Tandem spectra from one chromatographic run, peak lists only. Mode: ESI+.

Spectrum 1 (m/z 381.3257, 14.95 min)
Large (above 25% of base peak): 381.3267 | Medium (5-25%): 120.9765, 131.0037, 139.9846, 142.1827, 144.9909, 150.0681, 151.0779, 152.0764, 155.0025, 166.0263, 170.9970, 171.0271, 172.9928, 173.1392, 176.9895, 179.0289, 185.0028, 186.1077, 187.1267, 193.0019, 197.0185, 197.1068, 199.0284, 209.0634, 211.1241, 212.1353, 213.1395, 257.0834, 265.2457, 270.2186, 284.1199, 319.2412, 336.3159, 337.1476, 363.3205

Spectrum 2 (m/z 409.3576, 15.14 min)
Large (above 25% of base peak): 187.1227, 409.3579 | Medium (5-25%): 125.1529, 136.0985, 146.0844, 172.9718, 173.1056, 174.1152, 183.1899, 186.1118, 186.9961, 187.1558, 188.1261, 189.1250, 199.1230, 200.1372, 201.1271, 203.1704, 214.1435, 214.2454, 228.1532, 239.1392, 244.0672, 248.0990, 249.2243, 250.1540, 265.1841, 277.1371, 277.2199, 284.2303, 298.1671, 351.4164, 365.3806, 367.3350, 394.3332, 407.3379

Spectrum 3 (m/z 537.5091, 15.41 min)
Large (above 25% of base peak): 264.2639, 355.3083, 535.3254, 537.5126 | Medium (5-25%): 121.1011, 122.0984, 145.0601, 165.1589, 165.9313, 174.1132, 183.0645, 184.0691, 199.1275, 199.1471, 201.0028, 208.8966, 212.9349, 236.2399, 256.2695, 280.8684, 337.8116, 340.2858, 340.3114, 353.2853, 354.3125, 368.3193, 369.3175, 370.3248, 398.8545, 415.0861, 426.8004, 451.1977, 473.7925, 489.7913, 497.2807, 503.8805

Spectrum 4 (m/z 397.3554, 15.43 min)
Large (above 25% of base peak): 187.1237, 188.1275, 397.3568 | Medium (5-25%): 58.8980, 93.9730, 111.8651, 114.9557, 131.0582, 140.9975, 141.0235, 143.0038, 145.0147, 161.0339, 164.0802, 169.0130, 171.0269, 172.1960, 172.9402, 174.1212, 175.1246, 193.0182, 199.0630, 199.1213, 200.1292, 201.1314, 213.1323, 214.1503, 231.0958, 271.0849, 272.1332, 381.3303, 382.3359, 394.3383, 395.0014, 395.2283, 395.3424

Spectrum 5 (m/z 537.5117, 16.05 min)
Large (above 25% of base peak): 369.3268, 537.5147 | Medium (5-25%): 156.8788, 162.0343, 187.1265, 188.1254, 189.0018, 199.1163, 200.1273, 201.1522, 221.0274, 225.1156, 233.2128, 283.2657, 288.2994, 290.7990, 291.8103, 329.2409, 339.2892, 341.2876, 354.8113, 355.3132, 358.0236, 373.2339, 408.7765, 409.1865, 426.1910, 426.8355, 435.3455, 447.7043, 492.4477, 523.5406, 524.6600, 535.0325, 535.2027, 535.3245

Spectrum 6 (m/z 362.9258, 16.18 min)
Large (above 25% of base peak): 158.9626, 226.9487 | Medium (5-25%): 90.9798, 111.0864, 119.0817, 124.0875, 149.0930, 151.1166, 154.1914, 159.0095, 159.9634, 167.1059, 182.8991, 202.1032, 206.1586, 207.0529, 218.0997, 227.9516, 228.0746, 237.1387, 242.0307, 245.0458, 245.1485, 263.2384, 269.3005, 279.1388, 299.1970, 305.1158, 305.2753, 317.2794, 322.3270, 361.1367, 361.1858, 361.2765, 361.3391 | Small (below 5%): 186.1323

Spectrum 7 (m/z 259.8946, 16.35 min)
Large (above 25% of base peak): 190.8703, 200.8677, 208.8808, 236.8757 | Medium (5-25%): 67.0848, 113.9653, 115.9634, 116.9662, 117.9555, 121.9560, 146.9653, 156.8666, 173.8653, 184.8772, 188.8559, 189.8702, 191.8748, 192.8743, 201.8652, 202.8709, 205.0077, 207.8721, 209.8847, 212.8801, 213.8831, 216.9100, 218.8723, 220.8639, 222.1316, 226.8929, 228.8632, 228.8942, 229.8679, 231.9059, 233.9027, 237.8868

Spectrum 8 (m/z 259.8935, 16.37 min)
Large (above 25% of base peak): 190.8722, 200.8684, 208.8807 | Medium (5-25%): 90.9039, 97.9687, 98.9608, 113.9604, 115.9853, 120.9656, 121.9536, 134.9691, 145.8153, 156.9187, 159.0750, 166.8493, 171.0737, 172.8706, 175.1115, 184.8697, 198.8668, 198.8893, 202.8672, 206.8865, 207.8761, 209.8826, 210.8951, 211.8835, 213.8926, 226.8913, 227.8921, 228.8652, 235.8980, 236.8800, 238.8817, 249.9077, 251.8450

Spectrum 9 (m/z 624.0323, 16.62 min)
Large (above 25% of base peak): 622.0284 | Medium (5-25%): 477.9883, 540.0053, 558.0139 | Small (below 5%): 269.9361, 289.9434, 329.9557, 331.9513, 351.9565, 353.9551, 391.9752, 393.9712, 395.9659, 413.9757, 414.9710, 415.9723, 455.9855, 475.9921, 494.0069, 541.0053, 624.0331

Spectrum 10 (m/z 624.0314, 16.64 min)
Large (above 25% of base peak): 622.0281 | Medium (5-25%): 477.9874, 540.0051, 558.0162 | Small (below 5%): 269.9369, 274.9300, 289.9454, 291.9346, 311.9505, 329.9576, 331.9532, 333.9546, 351.9592, 391.9679, 393.9686, 395.9655, 413.9739, 415.9700, 455.9867, 457.9801, 475.9959, 541.0106, 624.0320

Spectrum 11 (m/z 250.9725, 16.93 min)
Large (above 25% of base peak): 115.9591, 133.9698 | Medium (5-25%): 79.0272, 96.9385, 113.9622, 116.9608, 117.9955, 131.9758, 137.9615, 140.9551, 146.9119, 150.0850, 152.0199, 154.9900, 163.0252, 166.9443, 167.9197, 168.8994, 168.9262, 170.9307, 184.9602, 185.8859, 186.9253, 191.0213, 192.8416, 195.9177, 200.9325, 201.8769, 201.9388, 203.0286, 207.8737, 211.9529, 214.8596, 219.8797, 220.8918, 243.8777

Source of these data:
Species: Homo sapiens
MS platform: maXis
Study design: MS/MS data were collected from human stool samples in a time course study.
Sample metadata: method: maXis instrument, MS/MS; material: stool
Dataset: Human Stool Study from Human Stool
Tags: Human, Time Course, Stool
Repository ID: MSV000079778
